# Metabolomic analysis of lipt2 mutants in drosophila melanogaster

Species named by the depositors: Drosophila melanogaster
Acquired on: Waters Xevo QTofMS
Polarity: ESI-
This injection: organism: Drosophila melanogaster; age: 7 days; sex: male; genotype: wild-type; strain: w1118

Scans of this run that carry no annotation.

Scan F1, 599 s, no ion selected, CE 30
m/z,rel_int
59.017,1.00
59.794,0.12
94.035,0.12
94.923,0.12
112.992,0.37
129.975,0.19
141.018,0.25
158.921,0.19
173.006,0.31
174.961,0.19
175.010,0.19
180.966,0.19
202.977,0.26
216.999,0.47

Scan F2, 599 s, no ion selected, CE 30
m/z,rel_int
59.014,1.00
84.777,0.11
86.051,0.11
92.925,0.11
102.952,0.32
112.986,0.42
156.973,0.32
160.978,0.21
173.012,0.37
174.992,0.26
202.989,0.16
217.003,0.53
646.982,0.21
664.974,0.16

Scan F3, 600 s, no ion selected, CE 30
m/z,rel_int
59.016,1.00
102.953,0.15
104.958,0.15
112.983,0.37
115.039,0.10
120.990,0.10
127.002,0.15
141.002,0.10
156.981,0.35
174.991,0.35
216.999,0.33
255.238,0.15
505.979,0.15
558.901,0.20

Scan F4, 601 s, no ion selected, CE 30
m/z,rel_int
59.013,1.00
69.001,0.10
73.035,0.14
102.959,0.14
111.081,0.14
112.984,0.14
141.017,0.19
156.983,0.29
158.925,0.14
174.992,0.24
216.996,0.33
408.034,0.19
558.913,0.19
646.951,0.19

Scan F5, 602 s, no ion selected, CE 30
m/z,rel_int
59.012,1.00
79.175,0.18
112.985,0.55
126.990,0.27
141.023,0.27
156.985,0.27
158.921,0.36
170.829,0.27
173.015,0.27
174.989,0.27
212.940,0.27
216.996,1.00
272.938,0.36
324.832,0.27

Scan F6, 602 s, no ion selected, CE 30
m/z,rel_int
59.013,1.00
71.051,0.22
78.961,0.22
87.046,0.33
102.955,0.33
104.946,0.33
112.988,0.67
129.975,0.56
138.888,0.33
141.016,0.44
156.973,0.78
173.010,0.78
174.997,0.33
202.981,0.33

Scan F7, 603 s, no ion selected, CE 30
m/z,rel_int
59.013,1.00
102.961,0.33
112.985,0.50
128.957,0.17
141.013,0.22
156.980,0.50
158.115,0.17
158.921,0.17
159.002,0.22
173.007,0.22
202.987,0.28
216.992,0.17
225.158,0.22
646.937,0.17

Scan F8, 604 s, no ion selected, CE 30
m/z,rel_int
59.013,1.00
92.925,0.14
102.967,0.34
112.989,0.34
114.999,0.14
129.024,0.14
141.002,0.20
142.595,0.14
156.108,0.20
156.981,0.41
173.009,0.20
174.955,0.20
216.995,0.54
784.170,0.27

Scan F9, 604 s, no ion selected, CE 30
m/z,rel_int
59.014,1.00
102.961,0.36
104.957,0.27
112.988,0.27
141.021,0.27
160.971,0.27
173.017,0.27
188.958,0.27
202.981,0.45
216.997,0.28
225.167,0.27
282.454,0.27
346.054,0.27
784.120,0.45

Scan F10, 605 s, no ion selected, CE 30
m/z,rel_int
59.014,1.00
102.955,0.19
104.949,0.12
112.981,0.48
119.942,0.12
127.004,0.21
141.017,0.12
166.923,0.12
180.966,0.16
216.999,0.42
346.056,0.17
437.084,0.37
505.986,0.12
784.149,0.67

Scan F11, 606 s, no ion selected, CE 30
m/z,rel_int
59.015,0.84
102.957,0.32
112.983,0.42
156.974,0.26
173.013,0.16
202.986,0.16
216.997,0.16
225.159,0.21
346.069,0.16
437.087,0.16
784.161,1.00
785.165,0.32
806.183,0.16
822.089,0.16

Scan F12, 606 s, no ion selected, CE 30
m/z,rel_int
59.014,1.00
92.935,0.13
102.959,0.22
112.985,0.15
127.008,0.13
142.961,0.13
156.980,0.30
158.956,0.13
217.009,0.30
255.085,0.17
346.053,0.35
437.085,0.30
784.139,0.65
785.174,0.16

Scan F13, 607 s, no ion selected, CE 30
m/z,rel_int
59.013,1.00
102.955,0.15
112.987,0.30
119.035,0.13
127.002,0.13
141.014,0.15
156.104,0.13
216.990,0.21
238.903,0.15
437.069,0.13
438.101,0.13
784.135,0.35
785.147,0.13
923.468,0.13

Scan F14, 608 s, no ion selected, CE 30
m/z,rel_int
59.013,1.00
102.958,0.19
112.979,0.38
126.999,0.38
132.976,0.19
156.981,0.19
158.915,0.19
173.009,0.25
175.012,0.19
202.993,0.38
217.006,0.31
346.049,0.32
784.129,0.69
785.171,0.38

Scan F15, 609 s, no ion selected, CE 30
m/z,rel_int
59.014,1.00
60.014,0.07
92.925,0.07
102.954,0.17
104.773,0.07
112.985,0.34
114.968,0.10
129.984,0.10
156.102,0.10
156.988,0.24
158.996,0.17
174.987,0.21
225.163,0.10
785.179,0.14

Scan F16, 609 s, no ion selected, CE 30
m/z,rel_int
59.014,1.00
69.001,0.09
102.955,0.32
112.990,0.18
144.974,0.14
156.983,0.32
158.921,0.23
174.997,0.14
180.976,0.19
217.006,0.23
505.996,0.14
784.160,0.18
785.155,0.18
923.515,0.14

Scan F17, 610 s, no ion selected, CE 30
m/z,rel_int
59.014,1.00
60.017,0.08
78.969,0.08
80.078,0.08
92.922,0.08
101.026,0.11
102.948,0.11
112.983,0.42
141.023,0.11
156.968,0.20
175.003,0.11
216.993,0.27
238.887,0.11
608.832,0.11

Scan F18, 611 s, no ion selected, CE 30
m/z,rel_int
59.017,1.00
60.929,0.08
73.392,0.08
84.043,0.08
102.961,0.25
112.989,0.33
141.017,0.21
156.990,0.17
158.916,0.12
173.013,0.25
175.002,0.20
217.003,0.38
385.812,0.12
558.916,0.12

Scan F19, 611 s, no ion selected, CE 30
m/z,rel_int
59.013,1.00
78.964,0.11
101.018,0.17
102.952,0.26
104.952,0.11
112.979,0.63
116.968,0.11
124.601,0.11
141.015,0.16
156.985,0.26
173.028,0.16
174.995,0.16
190.034,0.16
202.987,0.21

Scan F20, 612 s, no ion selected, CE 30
m/z,rel_int
59.015,1.00
92.928,0.12
98.007,0.12
99.043,0.12
101.024,0.18
102.951,0.35
112.988,0.48
126.999,0.18
156.979,0.54
174.984,0.30
202.985,0.18
217.000,0.18
238.895,0.24
558.899,0.18

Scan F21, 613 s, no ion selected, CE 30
m/z,rel_int
59.015,1.00
59.735,0.17
60.123,0.17
82.377,0.17
112.988,0.25
127.004,0.33
141.015,0.50
143.994,0.25
156.978,0.50
158.919,0.25
159.011,0.25
192.941,0.25
242.963,0.25
373.292,0.25

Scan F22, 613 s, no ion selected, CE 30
m/z,rel_int
59.013,1.00
60.012,0.09
70.953,0.09
82.300,0.09
92.933,0.14
112.989,0.23
141.022,0.32
142.970,0.14
156.979,0.14
159.005,0.14
173.006,0.23
202.993,0.14
216.994,0.64
262.966,0.14

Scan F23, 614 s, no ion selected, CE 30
m/z,rel_int
59.013,1.00
61.985,0.17
96.969,0.33
102.956,0.67
104.957,0.42
112.989,0.33
126.989,0.25
141.013,0.42
156.985,0.50
173.017,0.25
202.987,0.50
217.013,0.58
238.877,0.33
391.029,0.25

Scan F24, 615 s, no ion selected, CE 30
m/z,rel_int
59.015,1.00
102.954,0.17
112.984,0.28
156.980,0.35
158.995,0.28
160.977,0.28
173.013,0.17
174.999,0.17
202.979,0.17
209.080,0.28
217.007,0.51
883.433,0.17
883.933,0.17
923.505,0.23

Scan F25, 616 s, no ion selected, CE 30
m/z,rel_int
59.014,1.00
92.022,0.21
93.031,0.21
102.955,0.28
112.983,0.42
136.037,0.21
141.010,0.21
156.986,0.28
173.013,0.42
174.997,0.21
179.059,0.21
217.006,0.35
238.903,0.31
882.959,0.49

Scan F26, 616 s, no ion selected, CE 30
m/z,rel_int
59.013,1.00
92.027,0.32
102.947,0.26
112.988,0.53
141.013,0.32
156.985,0.37
158.953,0.16
174.949,0.19
174.991,0.16
209.090,0.42
217.009,0.58
882.949,0.32
883.454,0.26
883.942,0.32

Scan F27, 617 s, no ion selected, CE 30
m/z,rel_int
59.013,1.00
102.964,0.25
104.957,0.19
112.982,0.31
119.034,0.19
156.985,0.38
173.014,0.44
209.084,0.75
217.006,0.56
558.913,0.25
861.413,0.25
882.954,0.81
883.445,0.75
883.973,0.25

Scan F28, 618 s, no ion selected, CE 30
m/z,rel_int
59.014,1.00
92.026,0.12
92.922,0.12
102.954,0.14
112.987,0.50
136.020,0.21
156.982,0.17
158.926,0.12
174.953,0.12
209.083,0.17
217.002,0.25
882.944,0.71
883.441,0.33
883.949,0.29

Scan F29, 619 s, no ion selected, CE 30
m/z,rel_int
59.014,1.00
87.044,0.21
102.955,0.16
112.983,0.32
119.030,0.16
129.088,0.16
141.013,0.16
156.988,0.16
209.101,0.21
217.002,0.26
284.990,0.16
860.944,0.21
882.966,0.37
883.442,0.26

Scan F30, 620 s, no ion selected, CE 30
m/z,rel_int
59.015,1.00
60.014,0.08
102.954,0.19
112.985,0.15
126.997,0.27
141.019,0.12
156.987,0.27
159.005,0.12
173.016,0.19
174.997,0.15
216.987,0.20
882.948,0.23
883.434,0.45
883.934,0.12
